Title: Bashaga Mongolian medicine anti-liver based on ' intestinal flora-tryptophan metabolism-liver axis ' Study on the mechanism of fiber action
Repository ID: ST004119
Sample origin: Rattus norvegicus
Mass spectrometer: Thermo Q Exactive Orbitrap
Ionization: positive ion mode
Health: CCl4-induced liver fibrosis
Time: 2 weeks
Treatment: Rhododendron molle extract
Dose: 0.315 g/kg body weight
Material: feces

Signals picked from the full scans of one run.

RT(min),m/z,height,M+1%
5.51,217.159,4.0e5,-
5.51,615.314,3.7e5,-
5.51,519.366,3.5e5,-
5.51,679.438,2.9e5,-
5.51,186.981,2.8e5,-
5.51,447.272,2.7e5,-
5.51,120.026,2.3e5,-
5.51,151.035,2.2e5,-
5.55,501.320,2.4e6,40
5.55,598.337,1.9e6,-
5.55,223.133,1.6e6,-
5.55,514.322,1.3e6,-
5.55,459.283,1.1e6,32
5.55,531.365,7.6e5,-
5.55,162.055,7.0e5,-
5.55,602.410,5.9e5,-
5.55,277.180,5.6e5,-
5.55,623.247,5.5e5,-
5.55,419.291,3.8e5,-
5.59,270.279,1.7e6,-
5.59,258.279,1.2e6,-
5.59,403.247,1.0e6,-
5.59,427.245,8.3e5,-
5.59,332.315,7.7e5,-
5.59,105.070,7.0e5,-
5.59,517.350,5.7e5,-
5.59,138.995,3.9e5,-
5.59,428.324,3.7e5,-
5.59,531.293,3.7e5,-
5.59,484.363,3.6e5,-
5.59,584.327,2.6e5,-
5.59,577.334,2.3e5,-
5.62,499.340,1.9e6,-
5.62,489.320,1.8e6,29
5.62,177.127,1.3e6,-
5.62,167.013,1.2e6,-
5.62,448.222,1.2e6,-
5.62,327.268,1.2e6,-
5.62,326.305,1.0e6,-
5.62,189.127,9.9e5,-
5.62,109.101,9.3e5,-
5.62,107.086,8.5e5,-
5.62,469.293,7.9e5,-
5.62,362.326,7.3e5,-
5.62,483.309,7.2e5,-
5.62,315.232,7.0e5,-
5.62,492.241,6.9e5,-
5.62,153.091,6.8e5,-
5.62,263.200,6.5e5,-
5.62,297.242,6.4e5,-
5.62,257.190,5.9e5,-
5.62,467.277,4.8e5,-
5.62,537.340,2.9e5,-
5.62,129.070,2.8e5,-
5.66,257.226,2.6e6,12
5.66,163.148,2.4e6,-
5.66,488.246,2.4e6,30
5.66,447.218,2.4e6,-
5.66,608.420,2.3e6,64
5.66,159.117,2.2e6,-
5.66,804.564,1.8e6,109
5.66,301.215,1.7e6,21
5.66,193.122,1.6e6,-
5.66,145.101,1.6e6,-
5.66,449.219,1.6e6,-
5.66,187.148,1.4e6,-
5.66,185.132,1.4e6,-
5.66,249.185,1.3e6,-
5.66,297.257,1.3e6,27
5.66,229.159,1.3e6,-
5.66,131.086,1.3e6,-
5.66,167.107,1.3e6,-
5.66,398.305,1.2e6,-
5.66,173.132,1.2e6,-
5.66,291.231,1.1e6,-
5.66,813.052,1.1e6,-
5.66,437.338,1.1e6,-
5.66,217.195,1.1e6,-
5.66,499.303,1.1e6,-
5.66,287.200,1.1e6,-
5.66,209.154,1.1e6,-
5.66,163.112,1.1e6,-
5.66,169.122,1.0e6,-
5.66,211.148,1.0e6,-
5.66,445.294,1.0e6,-
5.66,241.195,9.8e5,-
5.66,151.112,9.6e5,-
5.66,205.159,8.7e5,-
5.66,511.303,8.7e5,-
5.66,355.191,7.9e5,-
5.66,467.313,7.9e5,-
5.66,464.358,7.3e5,-
5.66,472.274,7.1e5,-
5.66,223.169,6.7e5,-
5.66,273.221,6.6e5,-
5.66,115.055,5.5e5,-
5.66,533.308,5.5e5,-
5.66,273.185,5.3e5,-
5.66,515.371,3.7e5,-
5.66,255.211,3.1e5,-
5.66,117.070,3.0e5,-
5.66,171.117,2.9e5,-
5.66,563.356,2.3e5,-
5.69,459.346,2.6e6,36
5.69,281.247,1.8e6,-
5.69,497.323,1.6e6,20
5.69,343.332,1.2e6,-
5.69,620.318,1.2e6,-
5.69,487.340,1.0e6,-
5.69,357.236,9.3e5,-
5.69,357.102,7.6e5,-
5.69,513.319,7.5e5,-
5.69,381.315,7.3e5,-
5.69,125.986,7.1e5,-
5.69,527.335,6.9e5,-
5.69,443.277,6.7e5,-
5.69,487.237,6.7e5,-
5.69,123.117,6.4e5,-
5.69,485.288,6.1e5,-
5.69,243.174,5.3e5,-
5.69,547.324,5.2e5,-
5.69,488.307,5.2e5,-
5.69,534.355,5.2e5,-
5.69,535.324,5.0e5,-
5.69,415.283,4.9e5,-
5.69,515.298,4.8e5,-
5.69,501.283,4.7e5,-
5.69,435.347,4.6e5,-
5.69,481.292,4.2e5,-
5.69,581.365,3.8e5,-
5.69,561.340,2.8e5,-
5.69,179.107,2.7e5,-
5.69,463.266,2.6e5,-
5.69,516.337,2.4e5,-
5.69,259.206,2.2e5,-
5.73,495.308,1.5e6,-
5.73,399.326,1.3e6,34
5.73,417.336,9.4e5,-
5.73,385.274,6.4e5,-
5.73,387.290,5.1e5,-
5.73,143.085,3.9e5,-
5.73,401.268,3.0e5,-
5.76,407.326,2.2e6,29
5.76,473.325,2.1e6,36
5.76,317.247,1.9e6,-
5.76,177.164,1.3e6,-
5.76,158.154,1.3e6,-
5.76,445.331,1.1e6,36
5.76,162.055,8.0e5,-
5.76,309.242,4.0e5,-
5.76,208.060,3.9e5,-
5.76,109.023,3.8e5,-
5.76,299.237,3.4e5,-
5.80,305.186,2.3e6,-
5.80,635.319,2.2e6,-
5.80,330.300,1.8e6,-
5.80,432.309,1.2e6,35
5.80,293.186,8.2e5,-
5.80,318.159,7.5e5,-
5.80,463.305,5.6e5,-
5.80,298.274,4.4e5,-
5.80,427.357,2.7e5,-
5.80,327.146,2.4e5,-
5.80,388.256,2.2e5,-
5.83,225.148,1.2e6,-
5.83,488.373,8.8e5,-
5.83,470.363,7.0e5,-
5.83,120.081,3.2e5,-
5.83,594.336,2.3e5,-
5.83,426.308,2.2e5,-
5.83,136.022,2.0e5,-
5.87,380.327,1.3e6,-
5.87,281.211,5.5e5,-
5.87,540.369,3.7e5,-
5.87,463.288,2.8e5,-
5.91,167.070,2.6e6,-
5.91,327.268,1.7e6,-
5.91,258.279,1.4e6,-
5.91,427.173,1.4e6,30
5.91,193.086,9.0e5,-
5.91,252.123,9.0e5,-
5.91,211.097,7.1e5,-
5.91,464.320,6.8e5,26
5.91,309.257,4.4e5,-
5.91,401.338,4.0e5,-
5.91,563.339,3.9e5,-
5.91,522.358,3.8e5,-
5.91,240.268,3.1e5,-
5.91,746.416,3.0e5,-
5.91,541.357,2.9e5,-
5.91,523.361,2.4e5,-
5.91,383.294,2.1e5,-
5.91,306.279,2.1e5,-
5.94,501.321,1.8e6,-
5.94,443.289,1.3e6,22
5.94,403.295,1.3e6,29
5.94,351.337,1.0e6,-
5.94,448.325,8.8e5,-
5.94,391.311,6.1e5,-
5.94,470.275,5.9e5,26
5.94,423.289,5.1e5,-
5.94,449.326,4.4e5,-
5.94,447.309,4.1e5,-
5.94,519.366,3.0e5,-
5.94,367.247,3.0e5,-
5.94,557.341,2.2e5,-
5.94,276.659,2.2e5,-
5.94,467.338,2.0e5,-
5.98,396.310,2.1e6,-
5.98,284.331,1.6e6,20
5.98,414.298,1.5e6,-
5.98,256.146,1.2e6,39
5.98,277.180,9.8e5,-
5.98,537.340,5.0e5,-
5.98,262.144,4.1e5,-
5.98,315.232,4.1e5,-
5.98,405.312,3.9e5,-
5.98,429.261,3.1e5,-
5.98,263.164,3.0e5,-
5.98,554.431,2.9e5,-
5.98,470.258,2.5e5,-
6.01,356.294,1.2e6,-
6.01,369.347,1.0e6,-
6.01,107.086,8.7e5,-
6.01,374.304,5.8e5,-
6.01,316.321,5.3e5,-
6.01,399.213,5.0e5,-
6.01,244.638,4.1e5,-
6.01,454.262,3.2e5,-
6.01,172.956,2.7e5,-
6.01,475.251,2.0e5,-
6.05,439.357,1.6e6,26
6.05,156.120,8.8e5,-
6.05,388.305,6.9e5,-
6.05,457.367,6.1e5,-
6.05,411.251,5.5e5,38
6.05,172.170,4.8e5,-
6.05,486.230,4.1e5,-
6.05,421.345,3.8e5,-
6.05,319.242,3.5e5,-
6.05,132.081,3.4e5,-
6.05,333.206,2.7e5,-
6.05,491.298,1.9e5,-
6.09,582.342,2.3e6,-
6.09,337.235,2.2e6,19
6.09,315.253,2.1e6,-
6.09,397.162,1.9e6,-
6.09,314.305,1.8e6,-
6.09,288.290,1.6e6,-
6.09,356.279,1.6e6,-
6.09,137.060,1.5e6,-
6.09,520.306,1.1e6,-
6.09,272.295,1.0e6,21
6.09,222.112,9.7e5,-
6.09,163.075,7.1e5,-
6.09,604.324,7.1e5,32
6.09,261.221,7.0e5,-
6.09,301.253,5.1e5,-
6.09,470.333,4.9e5,-
6.09,750.403,4.6e5,-
6.09,498.325,4.0e5,-
6.09,312.289,3.8e5,-
6.09,531.329,3.4e5,-
6.09,451.320,2.9e5,-
6.09,283.242,2.6e5,-
6.09,660.452,2.4e5,-
6.09,254.284,1.9e5,-
6.12,572.364,1.1e6,36
6.12,406.343,1.1e6,-
6.12,485.325,9.7e5,35
6.12,437.341,6.3e5,-
6.12,329.247,5.5e5,-
6.12,513.319,3.6e5,-
6.12,263.237,3.5e5,-
6.12,200.227,3.4e5,-
6.12,642.369,3.3e5,-
6.12,432.320,3.2e5,-
6.12,281.247,3.2e5,-
6.12,577.318,3.1e5,-
6.12,430.404,2.9e5,-
6.12,555.337,2.2e5,-
6.12,299.200,2.1e5,-
6.12,477.358,2.0e5,-
6.12,165.128,1.9e5,-
6.16,330.300,1.7e6,-
6.16,243.211,1.5e6,14
6.16,471.310,9.7e5,29
6.16,215.179,8.6e5,16
6.16,195.138,7.3e5,-
6.16,415.283,7.2e5,-
6.16,229.195,6.9e5,-
6.16,343.299,5.2e5,-
6.16,382.243,4.8e5,-
6.16,385.237,4.7e5,-
6.16,181.122,3.7e5,-
6.16,528.264,3.4e5,-
6.16,335.219,3.4e5,-
6.16,263.200,3.3e5,-
6.16,513.300,2.2e5,-
6.16,191.143,2.1e5,-
6.19,407.331,2.5e6,26
6.19,367.299,1.6e6,-
6.19,426.405,1.1e6,29
6.19,484.275,1.0e6,-
6.19,321.257,1.0e6,26
6.19,423.362,8.1e5,-
6.19,239.143,7.9e5,25
6.19,304.300,6.3e5,-
6.19,201.164,6.2e5,-
6.19,203.180,5.6e5,-
6.19,550.446,5.5e5,-
6.19,492.354,5.4e5,-
6.19,330.264,4.3e5,-
6.19,293.247,3.7e5,-
6.19,529.272,3.1e5,-
6.19,329.268,2.5e5,-
6.19,398.314,2.4e5,-
6.19,253.216,2.1e5,-
6.19,554.280,2.0e5,-
6.19,533.269,1.9e5,-
6.23,441.372,1.4e6,34
6.23,317.247,1.3e6,-
6.23,189.164,1.3e6,-
6.23,175.148,9.0e5,18
6.23,277.143,7.9e5,-
6.23,256.300,6.3e5,-
6.23,261.185,5.7e5,-
6.23,293.174,5.5e5,-
6.23,193.159,4.1e5,-
6.23,217.195,3.7e5,-
6.23,462.306,3.6e5,-
6.23,231.174,3.4e5,-
6.23,716.369,2.9e5,-
6.23,235.205,2.4e5,-
6.23,498.306,1.9e5,-
6.27,483.344,2.2e6,37
6.27,421.308,2.1e6,34
6.27,647.508,1.5e6,41
6.27,475.341,1.2e6,38
6.27,333.167,1.1e6,-
6.27,135.117,1.0e6,-
6.27,245.153,1.0e6,-
6.27,311.258,1.0e6,18
6.27,237.112,9.9e5,-
6.27,411.325,9.2e5,-
6.27,255.123,8.5e5,-
6.27,369.261,7.6e5,-
6.27,395.331,7.2e5,-
6.27,209.117,6.8e5,-
6.27,429.336,6.6e5,-
6.27,247.169,6.1e5,-
6.27,207.138,5.6e5,-
6.27,377.320,5.5e5,-
6.27,497.324,5.4e5,-
6.27,285.242,5.4e5,-
6.27,248.148,5.4e5,-
6.27,524.371,5.4e5,-
6.27,199.148,4.7e5,-
6.27,102.536,4.5e5,-
6.27,121.101,4.4e5,-
6.27,488.246,4.4e5,-
6.27,207.174,4.3e5,-
6.27,410.217,3.8e5,-
6.27,393.315,3.6e5,-
6.27,237.185,3.3e5,-
6.27,213.164,3.0e5,-
6.27,191.179,2.9e5,-
6.27,112.520,2.6e5,-
6.27,839.510,2.4e5,-
6.27,225.164,2.1e5,-
6.30,418.331,2.3e6,27
6.30,531.273,5.1e5,-
6.30,532.368,5.1e5,-
6.30,270.279,3.6e5,-
6.30,490.247,2.3e5,-
6.30,823.538,2.2e5,-
6.34,335.258,1.5e6,-
6.34,401.232,6.0e5,-
6.34,266.284,5.0e5,-
6.34,344.316,4.1e5,-
6.34,307.227,3.8e5,-
6.34,417.299,3.7e5,-
6.34,454.340,3.2e5,-
6.34,435.324,3.2e5,-
6.37,343.263,2.5e6,26
6.37,598.337,1.1e6,-
6.37,328.321,9.4e5,-
6.37,325.252,4.3e5,-
6.37,399.289,3.4e5,-
6.37,199.988,2.6e5,-
6.37,573.318,2.5e5,-
6.37,488.345,2.5e5,-
6.37,181.086,1.9e5,-
6.41,408.311,1.7e6,-
6.41,454.292,1.7e6,32
6.41,429.240,1.3e6,-
6.41,298.310,9.7e5,-
6.41,370.295,6.5e5,-
6.41,449.336,5.9e5,-
6.41,528.316,4.5e5,-
